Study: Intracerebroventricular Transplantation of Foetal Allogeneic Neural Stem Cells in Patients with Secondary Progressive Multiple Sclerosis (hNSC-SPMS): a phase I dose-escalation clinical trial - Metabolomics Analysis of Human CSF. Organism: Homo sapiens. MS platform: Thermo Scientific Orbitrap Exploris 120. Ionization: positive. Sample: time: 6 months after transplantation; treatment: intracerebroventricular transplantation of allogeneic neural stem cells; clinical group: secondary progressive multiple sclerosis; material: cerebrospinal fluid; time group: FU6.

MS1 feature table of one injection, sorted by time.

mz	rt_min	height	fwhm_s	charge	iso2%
209.154	2.30	5.8e5	1	-	-
199.169	2.30	1.4e5	1	-	-
919.152	2.30	5.0e4	7	1	-
852.230	2.30	4.5e4	3	1	76
186.185	2.30	4.2e4	2	-	-
182.009	2.30	2.7e5	1	-	-
299.062	2.30	2.6e5	1	-	-
912.198	2.30	1.7e5	5	1	75
225.043	2.30	1.5e5	1	-	-
126.103	2.30	9.4e4	4	-	-
857.186	2.30	8.8e4	4	1	72
248.059	2.30	8.6e4	2	-	-
101.071	2.30	7.1e4	2	-	-
365.194	2.30	6.8e4	2	-	-
112.087	2.30	5.0e4	3	-	-
373.081	2.30	5.0e4	3	-	-
153.113	2.30	5.0e4	3	-	-
315.093	2.31	3.5e5	1	-	-
509.074	2.31	2.6e5	1	1	24
355.070	2.31	1.9e5	2	-	-
324.326	2.31	1.6e5	3	1	-
205.017	2.31	1.3e5	6	-	-
159.969	2.31	1.1e5	3	-	-
99.014	2.31	1.0e5	2	-	-
503.066	2.31	8.2e4	1	-	-
260.018	2.31	7.7e4	1	-	-
304.894	2.31	1.6e5	5	-	-
691.044	2.31	9.2e4	1	-	-
468.084	2.31	5.7e4	1	-	-
163.991	2.31	5.0e4	15	-	-
280.531	2.31	4.6e4	1	-	-
291.196	2.32	4.8e5	1	-	-
276.159	2.32	3.2e5	1	-	-
473.040	2.32	2.6e5	1	1	20
347.183	2.32	2.4e5	1	-	-
253.180	2.32	6.9e4	1	-	-
451.058	2.32	1.7e5	1	1	-
435.212	2.32	1.4e5	1	-	-
610.185	2.32	7.3e4	6	1	-
485.113	2.33	4.6e5	1	1	-
463.131	2.33	1.6e5	1	-	-
427.089	2.33	1.1e5	1	-	-
480.157	2.33	8.1e4	1	-	-
382.572	2.33	4.8e4	2	-	-
357.049	2.33	3.5e5	1	-	-
359.240	2.33	7.5e4	1	-	-
358.048	2.33	7.3e4	2	-	-
671.127	2.33	5.8e4	3	1	-
375.060	2.33	5.7e4	1	-	-
359.029	2.33	5.5e4	1	-	-
359.046	2.33	5.3e4	2	-	-
327.214	2.34	1.9e5	9	1	-
361.558	2.34	7.7e4	2	2	-
429.089	2.34	6.6e5	1	1	-
644.190	2.34	4.8e5	3	1	31
407.183	2.34	3.4e5	1	1	-
649.146	2.34	2.2e5	3	1	32
595.137	2.34	1.9e5	3	1	36
500.247	2.34	1.4e5	1	-	-
717.133	2.34	9.0e4	3	1	43
509.074	2.34	8.5e4	1	-	-
225.043	2.34	7.6e4	1	-	-
382.071	2.34	7.5e4	2	-	-
440.869	2.34	6.3e4	6	-	-
555.079	2.34	5.7e4	1	-	-
649.125	2.34	4.5e4	2	-	-
656.227	2.34	4.3e4	2	1	-
332.331	2.34	6.7e5	4	1	3
449.164	2.34	3.8e5	1	-	-
381.261	2.34	1.0e5	1	-	-
393.261	2.34	8.2e4	5	-	-
315.345	2.34	7.7e4	6	-	-
716.194	2.34	7.5e4	3	1	43
653.125	2.34	6.9e4	3	1	33
87.092	2.35	1.9e5	2	-	-
709.091	2.35	8.3e4	3	1	48
99.014	2.35	7.8e4	2	-	-
368.249	2.35	7.5e4	1	-	-
372.882	2.35	7.1e4	5	-	-
319.224	2.35	6.9e4	7	-	-
141.102	2.35	4.0e4	7	-	-
442.259	2.35	3.9e5	1	1	-
397.201	2.35	3.2e5	1	-	-
440.243	2.35	1.3e5	1	-	-
197.154	2.35	7.3e4	1	-	-
263.128	2.35	6.9e4	1	-	-
113.071	2.36	5.8e5	1	-	-
124.087	2.36	5.4e5	1	-	-
83.061	2.36	5.2e5	1	-	-
926.248	2.36	1.6e5	4	1	-
123.964	2.36	1.6e5	6	-	-
101.071	2.36	8.8e4	2	-	-
431.298	2.36	6.5e4	1	-	-
95.061	2.36	5.5e4	2	-	-
501.108	2.36	4.4e4	2	-	-
209.154	2.36	4.0e5	1	-	-
387.272	2.36	1.9e5	1	1	-
159.969	2.36	6.4e4	2	-	-
382.316	2.36	4.1e4	2	-	-
343.246	2.37	3.3e5	1	-	-
314.342	2.37	3.2e5	6	-	-
243.136	2.37	1.7e5	1	-	-
639.106	2.37	1.4e5	1	-	-
579.106	2.37	7.7e4	3	1	-
939.596	2.37	6.9e4	3	1	24
267.172	2.37	6.8e5	1	1	-
289.154	2.37	6.7e5	1	1	-
299.219	2.37	4.4e5	1	-	-
249.185	2.37	2.0e5	1	1	-
428.374	2.37	1.1e5	6	1	-
330.181	2.37	1.1e5	1	-	-
211.109	2.37	1.0e5	1	-	-
795.204	2.37	9.3e4	6	-	-
488.873	2.37	6.6e4	8	-	-
431.316	2.37	6.3e4	1	-	-
312.230	2.37	5.7e4	1	-	-
90.008	2.37	4.4e4	2	-	-
98.984	2.37	4.1e4	1	-	-
147.984	2.38	1.5e5	6	-	-
931.204	2.38	4.6e5	4	1	71
294.939	2.38	4.1e5	14	-	-
241.177	2.38	3.8e5	1	-	-
235.169	2.38	3.4e5	1	-	-
80.050	2.38	2.8e5	6	-	-
103.956	2.38	1.5e5	6	-	-
472.902	2.38	1.0e5	8	-	-
352.898	2.38	9.7e4	14	-	-
762.181	2.38	8.6e4	1	1	38
556.860	2.38	5.3e4	7	-	-
343.224	2.38	4.8e4	1	-	-
413.288	2.38	4.3e4	1	-	-
487.092	2.38	3.8e5	1	1	18
355.284	2.38	2.7e5	1	-	-
381.261	2.38	1.1e5	1	-	-
928.248	2.38	9.6e4	4	1	20
745.154	2.38	8.3e4	2	1	43
835.124	2.38	7.1e4	1	1	50
647.393	2.38	6.2e4	2	1	-
577.106	2.38	6.2e4	1	1	-
99.014	2.38	4.1e4	2	-	-
357.300	2.39	3.1e5	1	1	-
204.138	2.39	1.9e5	1	-	-
200.201	2.39	9.3e4	1	-	-
422.288	2.39	6.2e4	2	-	-
605.388	2.39	5.8e4	3	-	-
693.440	2.39	4.1e4	2	-	-
537.149	2.39	4.0e4	2	-	-
637.109	2.39	4.3e5	2	1	-
465.280	2.39	2.2e5	1	1	-
632.154	2.39	7.8e4	2	-	-
339.290	2.39	6.7e4	2	-	-
375.311	2.39	6.7e4	1	-	-
335.219	2.40	6.3e4	3	-	-
649.414	2.40	4.6e4	2	-	-
298.082	2.40	5.7e5	1	1	9
365.136	2.40	5.5e5	2	1	-
417.345	2.40	5.2e5	1	1	-
406.139	2.40	4.4e5	2	1	15
135.003	2.40	3.9e5	1	-	-
443.031	2.40	3.6e5	2	1	16
415.087	2.40	3.5e5	1	1	-
433.076	2.40	2.3e5	1	1	18
741.196	2.40	2.2e5	1	1	38
465.013	2.40	1.4e5	2	1	18
427.068	2.40	1.2e5	2	-	-
547.070	2.40	9.5e4	1	1	-
396.070	2.40	8.1e4	1	-	-
80.948	2.40	7.8e4	1	-	-
683.044	2.40	7.0e4	1	1	-
393.105	2.40	6.6e4	1	-	-
474.940	2.40	5.9e4	5	-	-
132.987	2.40	5.7e4	1	-	-
169.052	2.40	5.2e4	2	-	-
150.044	2.40	4.7e4	2	-	-
600.988	2.40	4.4e4	1	-	-
701.138	2.40	4.1e4	1	-	-
120.987	2.40	4.1e4	1	-	-
431.134	2.40	4.1e4	1	-	-
107.967	2.40	4.0e4	1	-	-
151.042	2.40	4.0e4	1	-	-
167.055	2.41	7.4e5	2	-	-
498.901	2.41	4.1e5	7	1	-
149.045	2.41	4.0e5	2	-	-
190.071	2.41	3.5e5	2	-	-
634.877	2.41	1.6e5	6	1	-
770.851	2.41	1.2e5	5	-	-
838.839	2.41	8.9e4	4	-	-
561.361	2.41	8.0e4	2	1	-
168.055	2.41	7.8e4	2	-	-
517.335	2.41	7.7e4	2	1	-
375.095	2.41	7.3e4	1	-	-
431.917	2.41	7.1e4	6	-	-
322.272	2.41	6.5e4	2	-	-
338.109	2.41	5.9e4	1	-	-
242.532	2.41	5.6e4	2	-	-
73.046	2.41	5.6e4	2	-	-
150.128	2.41	5.2e4	4	-	-
473.309	2.41	4.2e4	2	-	-
463.264	2.41	3.3e5	1	1	-
599.239	2.41	1.1e5	1	-	-
209.154	2.41	8.6e4	1	-	-
445.256	2.41	5.9e4	1	-	-
82.048	2.41	5.1e4	2	-	-
434.170	2.41	4.6e4	2	-	-
624.848	2.41	4.3e4	5	-	-
383.204	2.42	5.4e5	1	1	-
373.295	2.42	3.8e5	1	1	-
239.095	2.42	3.7e5	1	-	-
390.322	2.42	3.2e5	1	1	-
628.195	2.42	2.4e5	2	1	-
367.245	2.42	1.1e5	1	-	-
109.023	2.42	9.3e4	3	-	-
361.222	2.42	8.7e4	1	-	-
913.198	2.42	6.4e4	1	-	-
791.249	2.42	5.9e4	2	-	-
282.279	2.42	5.8e4	2	-	-
667.227	2.42	5.5e4	1	-	-
912.198	2.42	5.4e4	1	-	-
555.080	2.42	3.5e5	1	1	23
240.166	2.42	1.8e5	4	-	-
444.309	2.42	1.8e5	1	1	-
221.084	2.42	1.5e5	1	-	-
509.074	2.42	1.4e5	1	1	-
796.205	2.42	1.1e5	1	-	-
790.249	2.42	7.1e4	2	-	-
145.979	2.42	6.4e4	2	-	-
914.196	2.42	6.2e4	2	-	-
778.231	2.42	5.3e4	1	-	-
792.246	2.42	4.8e4	1	-	-
69.045	2.43	1.1e5	4	-	-
776.232	2.43	1.0e5	2	-	-
631.078	2.43	2.9e5	1	-	-
567.062	2.43	2.5e5	1	-	-
547.059	2.43	2.1e5	2	-	-
560.132	2.43	1.9e5	2	-	-
170.096	2.43	1.1e5	3	-	-
160.112	2.43	9.9e4	2	-	-
586.072	2.43	9.3e4	1	-	-
653.060	2.43	7.3e4	1	-	-
75.100	2.43	7.1e4	2	-	-
239.664	2.43	5.2e5	3	-	-
373.081	2.43	2.0e5	4	-	-
261.131	2.44	9.0e4	3	-	-
797.139	2.44	7.7e4	1	-	-
845.143	2.45	2.8e5	4	-	-
740.107	2.45	1.9e5	4	-	-
225.043	2.45	1.4e5	4	-	-
315.093	2.46	6.2e5	3	-	-
359.029	2.46	4.9e5	4	-	-
224.067	2.46	3.8e5	3	-	-
382.044	2.46	3.6e5	3	-	-
308.026	2.46	3.5e5	3	-	-
556.156	2.46	2.8e5	2	1	-
715.163	2.46	1.9e5	3	-	-
327.382	2.46	1.5e5	1	-	-
449.114	2.46	1.3e5	3	-	-
299.062	2.46	7.4e5	4	-	-
224.063	2.46	7.3e5	3	-	-
225.061	2.46	5.2e5	3	-	-
401.287	2.46	4.5e5	1	-	-
693.146	2.46	4.4e5	1	1	-
778.155	2.46	4.3e5	4	-	-
716.229	2.46	2.5e5	3	1	-
741.106	2.46	2.1e5	2	-	-
316.092	2.46	1.5e5	2	-	-
300.061	2.46	1.4e5	4	-	-
341.018	2.46	1.4e5	4	-	-
250.056	2.46	1.3e5	1	-	-
79.029	2.46	1.1e5	6	-	-
322.078	2.47	3.2e5	4	-	-
298.086	2.47	1.7e5	3	-	-
357.261	2.47	6.4e5	2	-	-
326.378	2.47	6.2e5	3	-	-
692.145	2.47	4.9e5	3	-	-
299.079	2.47	3.9e5	3	-	-
691.140	2.47	3.7e5	4	-	-
843.144	2.47	7.1e5	4	1	-
313.235	2.47	5.5e5	2	-	-
714.161	2.47	5.4e5	3	-	-
739.106	2.47	3.8e5	3	-	-
281.051	2.47	3.5e5	3	-	-
370.057	2.47	1.9e5	4	-	-
845.114	2.47	1.4e5	5	-	-
391.109	2.47	1.1e5	2	-	-
447.099	2.48	2.9e5	3	-	-
733.147	2.48	2.3e5	3	-	-
846.144	2.48	1.9e5	3	-	-
249.058	2.48	1.5e5	4	-	-
779.154	2.48	2.7e5	4	-	-
911.131	2.48	1.4e5	2	-	-
776.233	2.49	1.4e5	5	-	-
184.986	2.49	1.4e5	1	-	-
327.381	2.49	1.3e5	2	-	-
217.105	2.49	1.0e5	6	-	-
226.159	2.49	4.3e5	1	-	-
111.020	2.50	2.4e5	6	-	-
569.251	2.50	2.2e5	1	-	-
154.990	2.50	2.0e5	5	-	-
846.114	2.50	1.1e5	1	-	-
113.964	2.50	8.1e4	2	-	-
355.284	2.50	6.4e4	1	-	-
523.183	2.50	1.7e5	1	-	-
88.076	2.50	8.1e4	5	-	-
495.254	2.50	7.8e4	1	-	-
100.076	2.50	7.4e4	4	-	-
727.461	2.50	6.9e4	1	-	-
390.111	2.50	6.3e4	4	-	-
98.512	2.51	4.6e5	6	-	-
427.267	2.51	1.8e5	2	-	-
147.977	2.51	9.0e4	4	-	-
67.042	2.51	7.5e4	2	-	-
414.090	2.51	6.9e4	4	-	-
109.023	2.51	6.8e4	3	-	-
213.142	2.51	6.3e4	5	-	-
100.112	2.51	6.1e4	4	-	-
99.014	2.51	5.3e4	1	-	-
101.108	2.51	5.3e4	1	-	-
205.017	2.51	4.9e4	2	-	-
555.176	2.51	4.9e4	5	-	-
80.050	2.51	6.2e5	5	-	-
283.224	2.51	1.2e5	1	-	-
727.140	2.51	7.9e4	4	1	-
778.231	2.51	6.6e4	4	-	-
432.918	2.51	4.7e4	4	-	-
124.087	2.52	5.6e5	1	-	-
83.060	2.52	3.3e5	1	-	-
795.204	2.52	6.8e4	4	-	-
82.053	2.52	5.8e4	1	-	-
125.071	2.52	4.2e4	5	-	-
493.362	2.52	7.0e4	1	-	-
639.409	2.52	6.6e4	2	1	-
427.220	2.52	6.3e4	4	-	-
542.928	2.52	4.4e4	4	-	-
711.130	2.52	2.8e5	1	-	-
413.091	2.52	2.6e5	6	-	-
712.129	2.52	2.2e5	1	1	-
145.979	2.52	1.2e5	4	-	-
399.272	2.52	1.1e5	1	-	-
556.860	2.52	8.6e4	5	-	-
501.108	2.52	8.6e4	1	-	-
912.198	2.52	5.8e4	4	1	67
841.155	2.52	5.7e4	4	-	-
706.174	2.52	5.5e4	1	-	-
634.453	2.52	5.1e4	1	-	-
121.966	2.53	6.3e5	4	-	-
123.964	2.53	3.7e5	6	-	-
628.195	2.53	1.8e5	5	1	39
560.132	2.53	1.5e5	5	-	-
593.158	2.53	1.3e5	3	-	-
404.236	2.53	1.2e5	5	-	-
355.245	2.53	1.2e5	1	-	-
554.176	2.53	9.4e4	5	-	-
595.382	2.53	9.2e4	2	1	-
853.231	2.53	6.4e4	3	-	-
590.427	2.53	5.9e4	2	-	-
304.894	2.53	5.8e4	4	-	-
165.113	2.53	4.0e4	5	-	-
431.068	2.53	2.3e5	4	-	-
449.079	2.53	2.2e5	1	1	24
471.061	2.53	1.5e5	1	-	-
337.075	2.53	6.2e4	5	-	-
701.138	2.53	5.2e4	2	-	-
422.882	2.53	4.3e4	4	-	-
633.151	2.54	5.1e5	5	1	33
777.233	2.54	8.0e4	5	-	-
474.940	2.54	6.0e4	4	-	-
551.356	2.54	1.5e5	2	1	-
594.158	2.54	7.6e4	2	-	-
546.400	2.54	6.5e4	2	-	-
141.102	2.54	5.4e4	5	-	-
635.880	2.54	5.0e4	3	1	-
103.956	2.55	3.4e5	6	-	-
507.329	2.55	2.1e5	1	1	-
621.078	2.55	1.3e5	2	-	-
852.230	2.55	8.6e4	4	-	-
934.204	2.55	8.0e4	3	-	-
220.116	2.55	6.4e4	1	-	-
854.229	2.55	5.3e4	4	-	-
502.374	2.55	4.5e4	1	-	-
364.931	2.55	4.0e4	4	-	-
85.076	2.55	6.3e5	2	-	-
561.111	2.55	6.1e5	2	1	23
303.253	2.55	3.5e5	1	1	-
463.303	2.55	3.5e5	2	1	-
285.242	2.55	3.2e5	1	-	-
623.057	2.55	2.7e5	1	1	-
691.045	2.55	1.7e5	1	1	28
651.125	2.55	9.3e4	2	1	61
101.071	2.55	7.9e4	2	-	-
645.039	2.55	7.4e4	1	-	-
547.382	2.55	5.8e4	1	-	-
458.348	2.55	4.6e4	2	-	-
918.154	2.55	4.4e4	4	1	-
153.113	2.55	4.2e4	2	-	-
113.071	2.56	3.2e5	2	-	-
83.060	2.56	2.6e5	1	-	-
618.102	2.56	2.2e5	1	1	37
87.092	2.56	2.1e5	2	-	-
783.167	2.56	8.3e4	2	-	-
713.027	2.56	8.1e4	1	1	-
